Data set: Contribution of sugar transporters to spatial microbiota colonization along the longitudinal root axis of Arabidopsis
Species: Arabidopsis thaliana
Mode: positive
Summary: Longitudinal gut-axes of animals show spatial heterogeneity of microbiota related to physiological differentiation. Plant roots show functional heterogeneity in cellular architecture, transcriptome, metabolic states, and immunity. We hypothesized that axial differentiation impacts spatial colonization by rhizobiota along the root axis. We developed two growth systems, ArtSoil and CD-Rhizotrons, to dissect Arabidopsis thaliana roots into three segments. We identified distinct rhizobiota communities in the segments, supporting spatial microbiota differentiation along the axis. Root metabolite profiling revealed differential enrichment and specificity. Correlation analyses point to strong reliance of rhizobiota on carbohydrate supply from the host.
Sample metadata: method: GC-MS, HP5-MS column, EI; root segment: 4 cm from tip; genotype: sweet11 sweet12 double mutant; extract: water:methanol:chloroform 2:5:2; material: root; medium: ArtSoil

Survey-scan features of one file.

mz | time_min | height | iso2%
117.0 | 14.09 | 3.1e4 | -
118.1 | 14.11 | 1.8e4 | -
254.1 | 14.12 | 2.0e4 | 7
254.2 | 14.22 | 2.6e4 | 8
73.1 | 14.28 | 7.4e4 | -
173.0 | 14.29 | 5.0e4 | 6
157.0 | 14.29 | 3.8e4 | 7
316.1 | 14.29 | 3.3e4 | 10
245.1 | 14.29 | 2.1e4 | -
73.1 | 14.39 | 4.3e4 | -
207.0 | 14.39 | 2.8e4 | 13
221.1 | 14.39 | 7.3e4 | 14
295.1 | 14.39 | 3.0e4 | 20
281.0 | 14.39 | 2.6e4 | 19
245.1 | 14.39 | 1.8e4 | 15
217.1 | 14.59 | 2.1e4 | -
331.1 | 14.60 | 1.3e5 | 15
73.1 | 14.60 | 1.1e5 | -
188.1 | 14.60 | 4.8e4 | -
187.1 | 14.60 | 3.6e4 | -
446.2 | 14.60 | 3.3e4 | 22
243.1 | 14.60 | 2.9e4 | -
100.0 | 14.60 | 2.6e4 | -
189.1 | 14.60 | 2.6e4 | -
201.1 | 14.60 | 1.8e4 | -
431.2 | 14.60 | 3.6e4 | 24
204.1 | 14.70 | 5.2e4 | -
319.2 | 14.75 | 9.2e5 | 15
205.1 | 14.75 | 6.1e5 | 10
73.1 | 14.75 | 4.8e5 | -
147.1 | 14.75 | 4.2e5 | 10
160.1 | 14.75 | 3.2e5 | 5
217.1 | 14.75 | 2.7e5 | 10
103.1 | 14.75 | 1.1e5 | 17
157.0 | 14.75 | 1.0e5 | 10
129.0 | 14.75 | 9.6e4 | -
229.1 | 14.75 | 8.3e4 | -
117.0 | 14.75 | 8.3e4 | 8
204.1 | 14.75 | 6.8e4 | -
189.1 | 14.75 | 6.2e4 | -
133.0 | 14.75 | 6.0e4 | 9
291.1 | 14.75 | 3.7e4 | 18
191.1 | 14.75 | 3.6e4 | 11
307.1 | 14.75 | 3.6e4 | 15
231.1 | 14.75 | 3.3e4 | -
305.1 | 14.75 | 3.2e4 | -
277.1 | 14.75 | 2.9e4 | -
89.0 | 14.75 | 2.7e4 | 8
230.1 | 14.75 | 2.4e4 | -
131.0 | 14.75 | 2.3e4 | -
274.1 | 14.75 | 2.2e4 | -
201.1 | 14.75 | 2.2e4 | -
262.1 | 14.75 | 2.1e4 | 11
130.1 | 14.75 | 2.0e4 | -
233.1 | 14.75 | 1.9e4 | -
364.2 | 14.75 | 2.9e4 | -
216.1 | 14.75 | 1.9e4 | -
174.1 | 14.80 | 2.5e4 | 11
319.2 | 14.91 | 1.3e5 | 14
73.1 | 14.91 | 9.5e4 | -
205.1 | 14.91 | 9.3e4 | 16
160.1 | 14.91 | 4.4e4 | 6
217.1 | 14.91 | 3.8e4 | -
103.1 | 14.91 | 3.1e4 | 12
157.0 | 14.91 | 1.8e4 | 12
117.0 | 14.93 | 3.3e4 | 9
268.2 | 14.93 | 5.3e4 | 7
224.2 | 14.93 | 2.1e4 | 7
218.1 | 14.95 | 5.4e4 | 9
281.0 | 15.13 | 1.0e5 | 18
73.1 | 15.13 | 8.2e4 | -
221.1 | 15.13 | 6.1e4 | 16
503.2 | 15.13 | 4.5e4 | -
355.1 | 15.13 | 4.5e4 | 23
341.0 | 15.13 | 3.7e4 | 23
207.0 | 15.13 | 3.2e4 | 14
429.1 | 15.13 | 4.7e4 | 28
415.0 | 15.13 | 2.2e4 | 26
191.1 | 15.33 | 1.9e4 | 13
204.1 | 15.34 | 3.8e4 | 10
292.1 | 15.55 | 2.4e4 | 15
221.1 | 15.58 | 6.0e4 | 14
295.1 | 15.58 | 3.2e4 | 21
207.0 | 15.58 | 2.5e4 | -
281.0 | 15.58 | 2.2e4 | 17
133.0 | 15.63 | 8.9e4 | -
116.0 | 15.63 | 4.4e4 | -
83.1 | 15.63 | 3.8e4 | -
97.1 | 15.63 | 3.4e4 | -
134.0 | 15.63 | 2.4e4 | -
72.1 | 15.63 | 2.0e4 | -
61.0 | 15.63 | 1.8e4 | 6
313.3 | 15.63 | 1.1e6 | 7
117.0 | 15.63 | 7.9e5 | 4
132.0 | 15.63 | 4.5e5 | -
73.1 | 15.63 | 4.3e5 | -
129.0 | 15.63 | 3.2e5 | -
75.0 | 15.63 | 3.2e5 | 7
145.1 | 15.63 | 2.8e5 | -
131.0 | 15.63 | 1.3e5 | -
328.3 | 15.63 | 1.1e5 | 8
201.1 | 15.63 | 9.6e4 | 6
285.2 | 15.63 | 6.1e4 | 7
269.2 | 15.63 | 5.8e4 | 29
69.1 | 15.63 | 5.3e4 | -
187.1 | 15.63 | 3.7e4 | -
185.1 | 15.63 | 3.7e4 | -
95.1 | 15.63 | 3.5e4 | -
159.1 | 15.63 | 3.2e4 | 6
243.2 | 15.63 | 3.0e4 | 8
143.0 | 15.63 | 2.9e4 | -
98.1 | 15.63 | 2.9e4 | -
81.1 | 15.63 | 2.9e4 | -
229.1 | 15.63 | 2.3e4 | 11
171.1 | 15.63 | 2.2e4 | -
67.1 | 15.63 | 2.0e4 | -
257.2 | 15.63 | 2.0e4 | 9
111.1 | 15.63 | 2.0e4 | -
105.0 | 15.63 | 1.7e4 | -
282.2 | 15.70 | 2.9e5 | 6
117.0 | 15.70 | 1.7e5 | 6
75.0 | 15.70 | 1.7e5 | 7
238.2 | 15.70 | 1.3e5 | 7
73.1 | 15.70 | 1.3e5 | -
169.1 | 15.70 | 8.1e4 | 8
131.0 | 15.70 | 6.3e4 | -
129.0 | 15.70 | 4.8e4 | -
132.0 | 15.70 | 3.3e4 | -
98.1 | 15.70 | 2.8e4 | -
155.1 | 15.70 | 2.7e4 | -
126.1 | 15.70 | 2.4e4 | -
97.1 | 15.70 | 2.2e4 | -
113.0 | 15.70 | 1.9e4 | 20
258.1 | 16.00 | 9.4e4 | 7
159.0 | 16.00 | 3.4e4 | -
243.1 | 16.00 | 2.6e4 | 8
73.1 | 16.10 | 6.2e4 | -
217.1 | 16.10 | 6.1e4 | -
218.1 | 16.10 | 1.8e4 | -
361.2 | 16.10 | 4.3e4 | 19
204.1 | 16.10 | 2.6e4 | -
217.1 | 16.24 | 1.1e5 | 9
204.1 | 16.24 | 2.4e4 | -
305.1 | 16.24 | 1.2e5 | 16
318.1 | 16.24 | 6.3e4 | -
191.1 | 16.24 | 5.8e4 | 11
319.1 | 16.24 | 2.9e4 | -
265.1 | 16.24 | 2.7e4 | -
147.1 | 16.26 | 1.4e5 | 8
355.1 | 16.26 | 2.4e5 | 23
73.1 | 16.26 | 1.2e5 | -
281.0 | 16.26 | 1.2e5 | 18
221.1 | 16.26 | 1.1e5 | 14
207.0 | 16.26 | 4.9e4 | 13
429.1 | 16.26 | 3.9e4 | -
341.0 | 16.26 | 3.7e4 | 24
415.0 | 16.26 | 2.7e4 | 28
295.1 | 16.26 | 2.1e4 | 21
267.0 | 16.26 | 1.8e4 | 19
503.2 | 16.27 | 2.3e4 | -
401.0 | 16.27 | 1.8e4 | 30
327.3 | 16.44 | 1.8e4 | 8
221.1 | 16.68 | 4.8e4 | 14
295.1 | 16.68 | 2.7e4 | 18
73.1 | 16.68 | 2.5e4 | -
357.2 | 16.99 | 4.6e4 | 14
341.3 | 17.05 | 9.0e5 | 7
117.0 | 17.05 | 6.7e5 | 4
132.0 | 17.05 | 4.0e5 | -
73.1 | 17.05 | 3.5e5 | -
129.0 | 17.05 | 2.8e5 | -
145.1 | 17.05 | 2.7e5 | -
75.0 | 17.05 | 2.5e5 | 7
356.3 | 17.05 | 1.2e5 | 7
201.1 | 17.05 | 9.9e4 | -
131.0 | 17.05 | 9.4e4 | -
133.0 | 17.05 | 8.8e4 | -
313.2 | 17.05 | 5.8e4 | -
69.1 | 17.05 | 5.1e4 | -
297.3 | 17.05 | 4.8e4 | -
83.1 | 17.05 | 3.7e4 | -
97.1 | 17.05 | 3.6e4 | -
116.1 | 17.05 | 3.6e4 | -
187.1 | 17.05 | 3.4e4 | -
257.2 | 17.05 | 3.4e4 | 8
185.1 | 17.05 | 3.3e4 | -
95.1 | 17.05 | 3.1e4 | -
159.1 | 17.05 | 3.0e4 | 7
98.1 | 17.05 | 2.8e4 | -
81.1 | 17.05 | 2.5e4 | -
143.0 | 17.05 | 2.3e4 | -
71.1 | 17.05 | 2.2e4 | -
134.0 | 17.05 | 2.2e4 | -
111.1 | 17.05 | 2.1e4 | -
243.2 | 17.05 | 1.9e4 | -
171.1 | 17.05 | 1.9e4 | -
67.1 | 17.05 | 1.8e4 | -
202.1 | 17.07 | 2.0e4 | -
299.1 | 17.09 | 2.1e4 | 15
227.0 | 17.09 | 1.7e4 | -
414.2 | 17.12 | 5.4e4 | 17
242.1 | 17.12 | 1.7e4 | -
355.1 | 17.29 | 3.1e5 | 23
221.1 | 17.29 | 2.2e5 | 13
147.1 | 17.29 | 2.1e5 | 8
73.1 | 17.29 | 1.9e5 | -
281.0 | 17.29 | 1.8e5 | 18
207.0 | 17.29 | 9.8e4 | 13
295.1 | 17.29 | 5.9e4 | 18
401.0 | 17.29 | 3.4e4 | 26
267.0 | 17.29 | 3.3e4 | 18
327.0 | 17.29 | 2.3e4 | 20
325.0 | 17.29 | 2.0e4 | -
429.1 | 17.29 | 3.1e5 | -
431.1 | 17.29 | 9.4e4 | 13
341.0 | 17.29 | 6.9e4 | 24
415.0 | 17.29 | 3.4e4 | 29
503.1 | 17.29 | 2.1e4 | -
369.1 | 17.29 | 1.9e4 | 25
73.1 | 17.69 | 2.3e4 | -
221.1 | 17.69 | 4.9e4 | 15
295.1 | 17.69 | 2.5e4 | 18
73.0 | 17.91 | 2.2e4 | -
73.1 | 18.24 | 3.7e5 | -
279.1 | 18.24 | 2.6e4 | -
131.0 | 18.24 | 1.8e4 | -
355.1 | 18.24 | 4.9e5 | 24
429.1 | 18.24 | 4.8e5 | 29
221.1 | 18.24 | 4.7e5 | 13
281.0 | 18.24 | 4.6e5 | 18
147.1 | 18.24 | 3.8e5 | 8
503.2 | 18.24 | 2.3e5 | -
207.0 | 18.24 | 2.0e5 | 13
341.0 | 18.24 | 1.5e5 | 22
295.1 | 18.24 | 1.4e5 | 18
505.2 | 18.24 | 7.9e4 | 15
415.1 | 18.24 | 6.7e4 | 29
267.0 | 18.24 | 6.5e4 | 19
401.0 | 18.24 | 6.3e4 | 26
369.1 | 18.24 | 5.7e4 | 27
327.0 | 18.24 | 4.9e4 | 20
325.0 | 18.24 | 4.1e4 | -
265.0 | 18.24 | 3.3e4 | -
399.0 | 18.24 | 2.7e4 | -
205.0 | 18.24 | 2.6e4 | -
191.0 | 18.24 | 2.5e4 | -
461.0 | 18.24 | 2.2e4 | 28
475.0 | 18.24 | 2.1e4 | -
339.0 | 18.24 | 2.1e4 | -
133.0 | 18.24 | 2.0e4 | 10
489.1 | 18.24 | 1.8e4 | -
221.1 | 18.63 | 4.6e4 | 14
295.1 | 18.63 | 2.5e4 | 18
147.1 | 19.13 | 6.2e5 | 8
73.1 | 19.13 | 5.5e5 | -
279.1 | 19.13 | 4.7e4 | -
133.0 | 19.13 | 2.9e4 | -
355.1 | 19.13 | 1.2e6 | 24
221.1 | 19.13 | 8.6e5 | 13
281.0 | 19.13 | 7.6e5 | 18
429.1 | 19.13 | 6.0e5 | 30
207.0 | 19.13 | 3.3e5 | 12
295.1 | 19.13 | 2.9e5 | 18
503.2 | 19.13 | 2.7e5 | -
341.0 | 19.13 | 2.4e5 | 22
369.1 | 19.13 | 1.2e5 | 24
415.1 | 19.13 | 1.2e5 | 29
267.0 | 19.13 | 1.2e5 | 16
401.0 | 19.13 | 1.1e5 | 25
505.2 | 19.13 | 1.0e5 | 15
327.0 | 19.13 | 8.0e4 | 21
325.0 | 19.13 | 6.4e4 | -
265.0 | 19.13 | 5.8e4 | -
399.0 | 19.13 | 4.6e4 | -
205.0 | 19.13 | 4.3e4 | -
339.0 | 19.13 | 4.1e4 | -
461.0 | 19.13 | 3.6e4 | -
191.0 | 19.13 | 3.4e4 | -
145.1 | 19.13 | 3.2e4 | -
489.1 | 19.13 | 3.2e4 | -
577.2 | 19.13 | 3.2e4 | -
475.0 | 19.13 | 3.1e4 | -
131.0 | 19.13 | 2.6e4 | -
459.0 | 19.13 | 2.2e4 | -
413.1 | 19.13 | 2.0e4 | -
280.1 | 19.13 | 2.0e4 | -
535.0 | 19.13 | 2.0e4 | -
221.1 | 19.51 | 4.2e4 | 15
73.0 | 19.51 | 2.3e4 | -
295.1 | 19.51 | 2.3e4 | 18
217.1 | 19.96 | 1.3e5 | 21
169.0 | 19.96 | 3.6e4 | 10
103.0 | 19.96 | 2.9e4 | 8
243.1 | 19.96 | 2.6e4 | -
129.0 | 19.96 | 2.6e4 | -
73.1 | 19.96 | 7.1e5 | -
361.2 | 19.96 | 4.1e5 | 16
205.0 | 19.96 | 6.9e4 | -
437.2 | 19.96 | 6.5e4 | 22
191.0 | 19.96 | 5.9e4 | -
271.1 | 19.96 | 5.0e4 | 11
133.0 | 19.96 | 4.1e4 | 9
131.0 | 19.96 | 3.8e4 | -
451.3 | 19.96 | 2.7e4 | 26
319.1 | 19.96 | 2.5e4 | 20
193.0 | 19.96 | 2.0e4 | 13
117.0 | 19.96 | 1.9e4 | 28
355.1 | 19.96 | 1.6e6 | 24
221.1 | 19.96 | 1.2e6 | 13
429.1 | 19.96 | 1.2e6 | -
281.0 | 19.96 | 9.4e5 | 18
147.1 | 19.96 | 8.3e5 | 9
207.0 | 19.96 | 4.6e5 | 12
295.1 | 19.96 | 4.4e5 | 18
431.1 | 19.96 | 3.6e5 | 12
341.0 | 19.96 | 3.1e5 | 22
503.2 | 19.96 | 2.7e5 | -
369.1 | 19.96 | 2.1e5 | 25
267.0 | 19.96 | 1.5e5 | 17
415.1 | 19.96 | 1.4e5 | 28
401.0 | 19.96 | 1.4e5 | 27
327.0 | 19.96 | 1.0e5 | 21
505.2 | 19.96 | 9.8e4 | 14
325.0 | 19.96 | 8.2e4 | -
265.0 | 19.96 | 7.6e4 | -
279.1 | 19.96 | 6.7e4 | -
339.0 | 19.96 | 6.0e4 | -
399.0 | 19.96 | 5.8e4 | -
145.1 | 19.96 | 4.3e4 | -
475.0 | 19.96 | 3.8e4 | -
413.1 | 19.96 | 3.1e4 | -
280.1 | 19.96 | 2.8e4 | -
206.1 | 19.96 | 2.6e4 | -
353.1 | 19.96 | 2.4e4 | -
385.0 | 19.96 | 1.9e4 | -
489.1 | 19.97 | 4.2e4 | -
461.0 | 19.97 | 4.2e4 | -
459.0 | 19.97 | 2.9e4 | -
577.2 | 19.97 | 2.8e4 | -
535.0 | 19.97 | 2.5e4 | -
239.2 | 20.10 | 2.0e4 | -
221.1 | 20.33 | 3.7e4 | 15
295.1 | 20.33 | 2.1e4 | 19
185.1 | 20.57 | 4.4e4 | 2
221.1 | 20.74 | 1.4e6 | 13
281.0 | 20.74 | 1.1e6 | 18
147.1 | 20.74 | 8.9e5 | 8
73.1 | 20.74 | 6.7e5 | -
207.0 | 20.74 | 5.3e5 | 13
295.1 | 20.74 | 5.1e5 | 18
341.0 | 20.74 | 3.5e5 | 22
267.0 | 20.74 | 1.8e5 | 17
415.1 | 20.74 | 1.5e5 | 27
327.0 | 20.74 | 1.2e5 | 21
325.0 | 20.74 | 9.0e4 | -
265.0 | 20.74 | 8.2e4 | -
279.1 | 20.74 | 8.0e4 | -
399.0 | 20.74 | 6.3e4 | -
205.0 | 20.74 | 6.2e4 | -
191.0 | 20.74 | 5.0e4 | -
145.1 | 20.74 | 4.4e4 | -
133.0 | 20.74 | 3.8e4 | 14
131.0 | 20.74 | 3.6e4 | -
413.1 | 20.74 | 3.6e4 | -
280.1 | 20.74 | 3.5e4 | -
353.1 | 20.74 | 2.9e4 | -
206.1 | 20.74 | 2.8e4 | -
535.0 | 20.74 | 2.6e4 | -
193.0 | 20.74 | 2.1e4 | 13
219.1 | 20.74 | 1.9e4 | -
355.1 | 20.74 | 1.6e6 | 24
429.1 | 20.74 | 1.3e6 | 30
503.2 | 20.74 | 4.5e5 | -
369.1 | 20.74 | 2.6e5 | 25
505.2 | 20.74 | 1.6e5 | 15
401.0 | 20.74 | 1.6e5 | 26
339.0 | 20.74 | 6.6e4 | -
461.0 | 20.74 | 4.6e4 | 29
489.1 | 20.74 | 4.5e4 | -
475.1 | 20.74 | 4.5e4 | -
459.0 | 20.74 | 2.9e4 | -
577.2 | 20.74 | 2.5e4 | -
385.0 | 20.74 | 1.9e4 | -
487.1 | 20.74 | 1.8e4 | -
221.1 | 21.10 | 3.6e4 | 15
295.1 | 21.10 | 2.1e4 | 20
73.1 | 21.11 | 2.9e4 | -
267.2 | 21.12 | 2.3e4 | -
73.1 | 21.19 | 3.0e4 | -
267.2 | 21.19 | 2.4e4 | -
148.0 | 21.21 | 1.8e4 | -
147.1 | 21.47 | 9.0e5 | 8
73.1 | 21.47 | 6.5e5 | -
279.1 | 21.47 | 9.1e4 | -
265.0 | 21.47 | 8.5e4 | -
205.0 | 21.47 | 6.6e4 | -
191.0 | 21.47 | 5.3e4 | -
133.0 | 21.47 | 3.7e4 | -
131.1 | 21.47 | 3.6e4 | -
353.1 | 21.47 | 3.3e4 | -
